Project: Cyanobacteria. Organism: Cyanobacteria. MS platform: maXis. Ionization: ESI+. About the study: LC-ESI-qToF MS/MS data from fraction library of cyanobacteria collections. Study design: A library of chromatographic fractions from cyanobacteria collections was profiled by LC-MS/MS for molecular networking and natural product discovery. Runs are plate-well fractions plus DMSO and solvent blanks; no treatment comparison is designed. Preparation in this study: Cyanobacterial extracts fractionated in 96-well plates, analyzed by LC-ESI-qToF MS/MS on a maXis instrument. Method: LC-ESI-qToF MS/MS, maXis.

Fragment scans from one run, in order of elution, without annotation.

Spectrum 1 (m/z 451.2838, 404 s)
strong (>30%): 451.279
medium (5-30%): 129.067 322.121 273.182 191.069 213.096 392.260 143.090 173.104 255.099

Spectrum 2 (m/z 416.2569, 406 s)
strong (>30%): 416.254 414.240
medium (5-30%): 393.280 413.264 413.224 190.057 219.059 189.090 347.184 146.072

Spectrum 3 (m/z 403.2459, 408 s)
strong (>30%): 403.245
medium (5-30%): 227.196 135.935 267.205 218.123 318.180 237.173 135.115 243.181 117.021

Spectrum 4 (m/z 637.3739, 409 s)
strong (>30%): 189.051 219.062 635.353 331.183
medium (5-30%): 497.250 634.347 637.372 332.197 329.171 190.055

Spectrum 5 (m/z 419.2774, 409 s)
strong (>30%): 419.275
medium (5-30%): 417.258 416.262 269.174 187.112 203.117 119.049
weak (<5%): 149.102 261.191 283.133

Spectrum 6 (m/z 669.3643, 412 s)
strong (>30%): 189.051 190.058 219.064 291.081
medium (5-30%): 667.346 363.173 263.086 220.070 331.176 667.400

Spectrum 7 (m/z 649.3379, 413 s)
strong (>30%): 649.332 647.311 361.158
medium (5-30%): 173.097 359.161 345.167 107.044 129.068 189.051 647.376

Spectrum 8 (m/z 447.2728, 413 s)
strong (>30%): 447.268
medium (5-30%): 210.166 381.289 445.303 256.104 165.105 155.108 213.099 273.178 117.072

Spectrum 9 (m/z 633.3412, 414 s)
strong (>30%): 189.051 633.339 331.188 497.248
medium (5-30%): 219.061 631.322 347.179 631.391 279.132 345.163

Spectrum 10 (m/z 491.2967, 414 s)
strong (>30%): 491.296
medium (5-30%): 289.173 489.340 476.262 351.159 142.073 167.039 453.236 184.072 205.098

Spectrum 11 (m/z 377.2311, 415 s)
strong (>30%): 377.230
medium (5-30%): 375.245 201.171 217.148 343.131 149.141 265.175 223.033 337.179 357.242

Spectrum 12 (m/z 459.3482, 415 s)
strong (>30%): 459.345 399.287
medium (5-30%): 188.115 157.101 133.098 393.203 175.110 273.170 158.103 381.279

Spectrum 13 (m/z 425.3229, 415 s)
strong (>30%): 425.321 423.302
medium (5-30%): 282.220 311.159 253.139 172.127 250.158 407.304 159.044 305.146

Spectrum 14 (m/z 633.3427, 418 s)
strong (>30%): 189.050 633.336 331.187 329.172 631.321 291.190
medium (5-30%): 497.247 311.255 219.059 345.163

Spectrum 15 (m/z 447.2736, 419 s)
strong (>30%): 447.270
medium (5-30%): 445.242
weak (<5%): 444.349 175.077 177.110 403.287 445.288 231.075 137.059 147.092

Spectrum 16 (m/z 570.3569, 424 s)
strong (>30%): 570.352 416.254
medium (5-30%): 568.303 417.256 516.239 353.386 265.140 557.329 213.038 229.192

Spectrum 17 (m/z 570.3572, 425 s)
strong (>30%): 570.354
medium (5-30%): 416.253 417.258 398.242
weak (<5%): 342.187 399.244 568.838 325.670 282.110 567.336

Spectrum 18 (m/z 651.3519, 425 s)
strong (>30%): 649.329 651.348 362.161
medium (5-30%): 361.161 648.392 479.234 189.055 231.060 189.094 176.041

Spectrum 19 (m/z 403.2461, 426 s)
strong (>30%): 403.243
medium (5-30%): 401.230 129.083 140.120 207.213 287.127 267.107 259.162
weak (<5%): 221.013 329.138

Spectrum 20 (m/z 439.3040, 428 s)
strong (>30%): 439.301 337.196
medium (5-30%): 140.045 296.193 421.293 325.198 338.202 237.178 295.184 437.239

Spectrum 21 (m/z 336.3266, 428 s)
strong (>30%): 319.298 336.323 301.287
medium (5-30%): 320.300 240.234 123.116 189.157 175.147 107.083 135.116

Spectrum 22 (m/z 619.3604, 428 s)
strong (>30%): 617.341 619.356 331.185 344.161
medium (5-30%): 616.325 219.097 286.305 205.096 313.170 517.275

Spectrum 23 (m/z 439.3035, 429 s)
strong (>30%): 439.299 337.198
medium (5-30%): 325.198 437.235 338.201 293.169 437.281 139.043 339.204 253.198

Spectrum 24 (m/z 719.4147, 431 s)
strong (>30%): 719.413 353.229 717.367 385.187 607.322 717.404 339.188 341.198 359.173 559.319

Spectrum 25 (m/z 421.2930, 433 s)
strong (>30%): 421.291
medium (5-30%): 419.275 418.267 171.112 261.152 326.216 158.124
weak (<5%): 324.231 133.086 180.111

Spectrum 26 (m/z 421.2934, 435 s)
strong (>30%): 421.290
medium (5-30%): 418.269 419.275
weak (<5%): 383.165 220.058 159.997 412.169 291.228 245.156 326.241

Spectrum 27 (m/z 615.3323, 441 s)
strong (>30%): 615.330
medium (5-30%): 612.367 331.187 613.355 189.088 281.144 243.063 342.143 137.058 190.058

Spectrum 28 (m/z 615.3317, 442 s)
strong (>30%): 615.329
medium (5-30%): 331.187 295.161 342.143 243.060 190.060 132.055 143.083 325.139 311.160

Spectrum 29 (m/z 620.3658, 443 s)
strong (>30%): 331.186 620.362
medium (5-30%): 617.344 332.194 618.351 329.169 330.172 311.157 313.175 327.154

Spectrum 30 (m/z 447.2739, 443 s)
strong (>30%): 447.270
medium (5-30%): 408.222 129.069 121.099 293.116 244.138 422.689 131.084 319.172 149.126

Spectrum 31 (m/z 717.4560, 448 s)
strong (>30%): 717.454
medium (5-30%): 349.201 392.306 714.417 265.156 715.359 715.402 385.200 122.097 339.188

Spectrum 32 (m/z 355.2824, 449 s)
strong (>30%): 355.281
medium (5-30%): 142.160 211.185 335.291
weak (<5%): 353.325 334.306 210.183 352.317 311.124 343.240

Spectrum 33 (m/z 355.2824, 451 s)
strong (>30%): 355.280
medium (5-30%): 336.299 353.212 317.288 352.322 126.090
weak (<5%): 340.346 213.169 234.072 353.131

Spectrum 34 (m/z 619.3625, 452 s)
strong (>30%): 619.359 617.345 329.173
medium (5-30%): 331.190 330.179 332.196 191.068 313.178 422.690 311.148

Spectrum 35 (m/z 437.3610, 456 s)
strong (>30%): 437.359
medium (5-30%): 434.329 311.184 434.294 195.076 379.271 107.079 212.069 391.224 407.712

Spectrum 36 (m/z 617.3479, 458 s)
strong (>30%): 617.345 329.171 327.157
medium (5-30%): 615.323 330.176 331.189 311.158 332.182 417.227 614.267

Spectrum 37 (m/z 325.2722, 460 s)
strong (>30%): 325.270
medium (5-30%): 323.236 285.269 247.176 256.105 311.136 186.106 190.121
weak (<5%): 165.095 197.187

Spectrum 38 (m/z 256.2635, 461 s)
strong (>30%): 256.262
medium (5-30%): 174.056 189.162 165.095 238.124
weak (<5%): 216.149 121.105 239.114 156.009 155.083

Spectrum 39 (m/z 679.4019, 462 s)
strong (>30%): 679.397 677.373
medium (5-30%): 676.410 373.232 189.050 383.156 497.331 109.034 363.249 271.165

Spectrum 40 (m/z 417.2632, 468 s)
strong (>30%): 417.260
medium (5-30%): 398.325 287.207 227.013 169.103 304.177 375.189 380.287 382.285 203.097

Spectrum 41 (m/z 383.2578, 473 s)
strong (>30%): 383.256
medium (5-30%): 381.313 361.241 317.195 368.327 177.087 251.106 367.308 245.019 268.165

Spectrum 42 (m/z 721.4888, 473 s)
strong (>30%): 721.485
medium (5-30%): 719.465 391.243
weak (<5%): 409.268 209.114 305.168 633.331 395.309 95.088 187.153

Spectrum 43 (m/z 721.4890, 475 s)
strong (>30%): 721.486
medium (5-30%): 719.470 719.409
weak (<5%): 395.308 244.175 286.182 678.477 394.276 335.213 718.433

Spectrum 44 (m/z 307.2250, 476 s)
strong (>30%): 307.223
medium (5-30%): 305.158 305.211 287.236 287.165 145.097 259.234 146.056 120.091 199.146

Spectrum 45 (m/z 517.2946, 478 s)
strong (>30%): 327.156 517.291
medium (5-30%): 515.332 514.331 515.231 485.297 360.168 133.061 163.083 284.143

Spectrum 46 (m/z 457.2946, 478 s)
strong (>30%): 219.062 190.059
medium (5-30%): 330.174 329.174 454.366 220.064 189.055 455.356 292.231 413.270

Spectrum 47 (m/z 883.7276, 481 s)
strong (>30%): 453.354 454.357
medium (5-30%): 323.220 455.358 113.020
weak (<5%): 435.339

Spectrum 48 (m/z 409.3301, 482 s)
strong (>30%): 409.328
medium (5-30%): 407.252 407.344 407.280 137.060 307.184 303.165 275.117 335.240 395.352

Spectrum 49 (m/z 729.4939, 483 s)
strong (>30%): 729.488 727.458
medium (5-30%): 713.418 726.452 349.228 725.394 325.225 627.393 396.244 178.103

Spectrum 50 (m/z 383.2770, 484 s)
strong (>30%): 383.275
medium (5-30%): 381.310 171.121 107.063 339.661 253.193 323.276 362.234 381.247 173.134

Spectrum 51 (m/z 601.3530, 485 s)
strong (>30%): 601.349
medium (5-30%): 328.162 255.133
weak (<5%): 329.168 599.387 599.336 598.409 256.140 271.093 329.214

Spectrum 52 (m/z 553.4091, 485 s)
strong (>30%): 295.186
medium (5-30%): 379.282 551.352 254.182 553.401 296.193 381.295 267.156 550.366 211.131

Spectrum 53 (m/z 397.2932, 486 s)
strong (>30%): 397.291
medium (5-30%): 395.282 320.262 265.166 318.128 201.127 163.053 323.318 394.205 127.112

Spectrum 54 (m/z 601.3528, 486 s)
strong (>30%): 601.350
medium (5-30%): 328.165 329.167
weak (<5%): 255.134 599.399 256.143 599.363 241.162 330.171 598.334

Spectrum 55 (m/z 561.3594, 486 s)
strong (>30%): 289.179 543.341 561.355
medium (5-30%): 290.181 255.176 125.060 245.153 545.347 286.175 544.341

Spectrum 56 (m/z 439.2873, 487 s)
strong (>30%): 437.238 271.215 155.091 309.333 361.249 235.982 350.265 332.207 265.253 300.958

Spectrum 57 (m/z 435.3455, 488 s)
strong (>30%): 435.342
medium (5-30%): 187.068 175.117 151.077 232.264 393.211 173.928 287.173 295.147 376.258

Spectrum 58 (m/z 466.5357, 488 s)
strong (>30%): 466.532
medium (5-30%): 169.052 333.202 463.298 464.302 345.100 381.332 464.449 160.083 187.109

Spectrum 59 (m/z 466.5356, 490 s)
strong (>30%): 466.531
medium (5-30%): 281.178 169.103 313.171 463.272 397.176 172.033 365.221 186.079 206.020

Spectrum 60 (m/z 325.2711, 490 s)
strong (>30%): 325.269
medium (5-30%): 323.244
weak (<5%): 121.097 178.055 277.213 195.088 117.072 225.154 317.199 253.202
